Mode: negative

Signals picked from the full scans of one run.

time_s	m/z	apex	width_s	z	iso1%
1050	776.612	2.9e1	7	-	-
1051	815.587	4.0e1	5	-	-
1051	935.649	3.7e1	6	-	-
1051	766.620	2.5e1	10	-	-
1051	1133.817	4.2e1	6	-	-
1051	1106.805	3.4e1	6	1	71
1051	717.509	2.9e1	5	-	-
1051	1020.688	2.8e1	5	-	-
1051	992.706	2.8e1	5	-	-
1051	969.662	2.6e1	4	-	-
1052	1035.732	4.4e1	12	-	-
1052	922.656	3.6e1	4	-	-
1052	747.596	3.3e1	5	-	-
1052	201.799	1.6e1	5	-	-
1052	793.603	3.7e1	4	-	-
1052	989.653	2.8e1	6	-	-
1052	1067.771	2.6e1	6	-	-
1052	798.571	2.3e1	3	-	-
1052	293.171	1.9e1	6	-	-
1053	495.332	5.8e1	5	-	-
1053	860.607	5.1e1	11	-	-
1053	833.596	4.9e1	6	-	-
1053	803.569	4.0e1	3	-	-
1053	920.684	3.5e1	4	-	-
1053	164.835	3.4e1	5	-	-
1053	716.503	1.9e1	4	-	-
1053	829.617	4.3e1	5	-	-
1053	957.670	4.1e1	6	-	-
1053	953.661	3.0e1	3	-	-
1053	661.502	1.7e1	4	-	-
1053	693.512	1.7e1	3	-	-
1054	788.578	4.5e1	11	-	-
1054	705.567	4.3e1	2	-	-
1054	853.644	3.5e1	4	-	-
1054	170.833	3.3e1	10	-	-
1054	293.183	2.3e1	4	-	-
1054	926.670	2.2e1	6	-	-
1054	1075.743	1.9e1	5	-	-
1054	1079.758	4.5e1	7	-	-
1054	768.619	3.4e1	5	-	-
1054	153.868	2.2e1	18	-	-
1054	713.182	1.9e1	3	-	-
1055	199.849	5.1e1	9	-	-
1055	846.623	4.8e1	4	-	-
1055	869.629	3.9e1	3	-	-
1055	782.630	3.8e1	7	-	-
1055	898.674	3.4e1	3	-	-
1055	797.587	3.4e1	3	-	-
1055	169.835	2.7e1	9	-	-
1055	895.643	2.4e1	4	-	-
1055	914.669	5.2e1	4	-	-
1055	961.662	3.8e1	5	-	-
1055	1033.723	2.4e1	4	-	-
1056	485.282	5.0e1	9	-	-
1056	881.632	4.9e1	6	-	-
1056	948.671	3.2e1	4	-	-
1056	951.638	2.6e1	4	-	-
1056	897.651	4.5e1	6	-	-
1056	979.681	2.1e1	5	-	-
1057	225.798	5.4e1	5	-	-
1057	975.672	3.3e1	5	-	-
1057	862.617	3.3e1	6	-	-
1057	897.678	3.5e1	5	-	-
1057	138.860	2.2e1	4	-	-
1057	950.636	1.8e1	4	-	-
1057	790.552	1.8e1	3	-	-
1058	495.337	4.9e1	3	-	-
1058	815.586	4.0e1	6	-	-
1058	627.440	3.4e1	5	-	-
1058	922.670	2.8e1	3	-	-
1058	728.492	2.3e1	4	-	-
1058	125.927	1.7e1	4	-	-
1058	705.556	4.8e1	7	-	-
1058	1133.819	3.7e1	12	-	-
1058	882.640	3.6e1	6	-	-
1058	600.439	2.0e1	7	-	-
1059	949.679	3.1e1	4	-	-
1059	406.272	3.0e1	5	-	-
1059	766.608	2.5e1	2	-	-
1059	1008.724	5.6e1	4	-	-
1059	925.672	5.4e1	12	-	-
1059	933.688	4.9e1	4	-	-
1059	846.600	4.0e1	3	-	-
1059	1035.707	3.7e1	6	-	-
1059	809.600	2.0e1	7	-	-
1060	1063.775	4.3e1	4	-	-
1060	137.892	3.2e1	4	-	-
1060	804.559	2.7e1	5	-	-
1060	618.958	1.6e1	3	-	-
1060	928.676	5.3e1	16	-	-
1060	961.639	3.9e1	4	-	-
1060	1135.802	2.9e1	5	-	-
1060	800.599	2.6e1	4	-	-
1060	1037.735	2.5e1	5	-	-
1061	170.836	4.6e1	5	-	-
1061	977.690	4.4e1	5	-	-
1061	993.717	3.7e1	4	-	-
1061	920.667	3.5e1	9	-	-
1061	816.611	2.3e1	3	-	-
1061	994.740	1.7e1	4	-	-
1061	947.658	5.3e1	5	-	-
1061	874.667	5.1e1	5	-	-
1061	1105.803	3.9e1	8	-	-
1061	168.838	2.9e1	7	-	-
1061	953.663	2.9e1	7	-	-
1061	545.447	2.3e1	5	-	-
1062	805.610	4.7e1	12	1	67
1062	172.832	3.6e1	17	-	-
1062	963.657	3.1e1	3	-	-
1062	862.599	3.1e1	6	-	-
1062	236.812	2.9e1	7	-	-
1062	647.409	2.7e1	3	-	-
1062	600.479	2.2e1	5	-	-
1062	265.152	2.2e1	5	-	-
1062	737.590	1.9e1	3	-	-
1062	932.690	5.5e1	9	-	-
1062	656.504	4.0e1	6	-	-
1062	779.609	2.9e1	6	-	-
1062	713.168	2.3e1	3	-	-
1062	1048.740	1.7e1	5	-	-
1063	221.796	3.0e1	6	-	-
1063	615.440	2.8e1	4	-	-
1063	164.835	2.8e1	4	-	-
1063	563.431	2.2e1	4	-	-
1063	954.672	2.7e1	6	-	-
1063	575.481	1.5e1	4	-	-
1064	815.616	3.3e1	3	-	-
1064	1031.702	3.2e1	6	-	-
1064	755.597	2.9e1	4	-	-
1064	882.654	3.4e1	6	-	-
1064	687.500	2.5e1	5	-	-
1064	585.418	2.4e1	4	-	-
1064	153.867	2.4e1	7	-	-
1064	955.706	2.4e1	5	-	-
1065	961.653	5.5e1	5	-	-
1065	482.337	3.7e1	10	-	-
1065	144.926	3.4e1	5	-	-
1065	790.588	1.9e1	5	-	-
1065	939.663	5.4e1	13	-	-
1065	759.551	5.2e1	4	-	-
1065	1036.729	4.2e1	6	-	-
1065	1064.772	3.8e1	5	-	-
1065	1009.716	3.3e1	5	-	-
1065	579.444	2.7e1	5	-	-
1065	1084.758	2.6e1	6	-	-
1065	1119.807	1.2e1	5	-	-
1066	452.341	5.3e1	10	-	-
1066	466.337	4.8e1	4	-	-
1066	940.682	3.4e1	8	-	-
1066	965.672	2.1e1	7	-	-
1066	249.148	1.7e1	5	-	-
1067	909.662	5.2e1	3	-	-
1067	1051.748	3.7e1	5	-	-
1067	643.439	3.4e1	4	-	-
1067	962.690	2.4e1	4	-	-
1067	788.589	2.0e1	4	-	-
1067	798.587	3.2e1	5	-	-
1067	860.617	3.0e1	4	-	-
1067	942.667	2.7e1	4	-	-
1067	1033.733	2.6e1	5	-	-
1067	164.838	2.5e1	4	-	-
1067	925.216	1.6e1	4	-	-
1068	708.518	5.8e1	4	-	-
1068	1021.726	5.6e1	3	-	-
1068	1091.762	5.0e1	3	-	-
1068	645.523	1.9e1	4	-	-
1071	163.844	5.5e1	7	-	-
1071	115.919	4.9e1	2	-	-
1071	129.866	3.8e1	4	-	-
1072	165.842	2.3e1	7	-	-
1072	138.882	2.2e1	3	-	-
1073	288.715	5.2e1	3	-	-
1074	312.739	5.3e1	5	-	-
1074	577.560	1.5e1	3	-	-
1074	206.825	3.8e1	9	-	-
1074	235.774	3.2e1	3	-	-
1075	129.870	3.2e1	7	-	-
1075	122.891	2.8e1	3	-	-
1075	258.794	2.2e1	4	-	-
1075	159.859	1.6e1	5	-	-
1076	140.868	3.0e1	3	-	-
1076	344.863	2.6e1	3	-	-
1076	245.801	2.7e1	5	-	-
1076	209.832	2.2e1	5	-	-
1077	207.833	5.7e1	11	-	-
1077	170.873	5.4e1	4	-	-
1077	558.671	2.5e1	5	-	-
1077	554.645	2.4e1	4	-	-
1077	328.829	1.8e1	5	-	-
1077	497.702	1.3e1	4	-	-
1077	138.870	4.4e1	9	-	-
1077	103.920	2.7e1	14	-	-
1078	449.716	2.3e1	6	-	-
1078	630.615	1.8e1	6	-	-
1078	215.864	1.6e1	8	-	-
1078	469.784	4.0e1	4	-	-
1078	488.704	2.3e1	4	-	-
1078	708.574	2.0e1	5	-	-
1079	560.682	4.9e1	4	-	-
1079	182.856	2.3e1	5	-	-
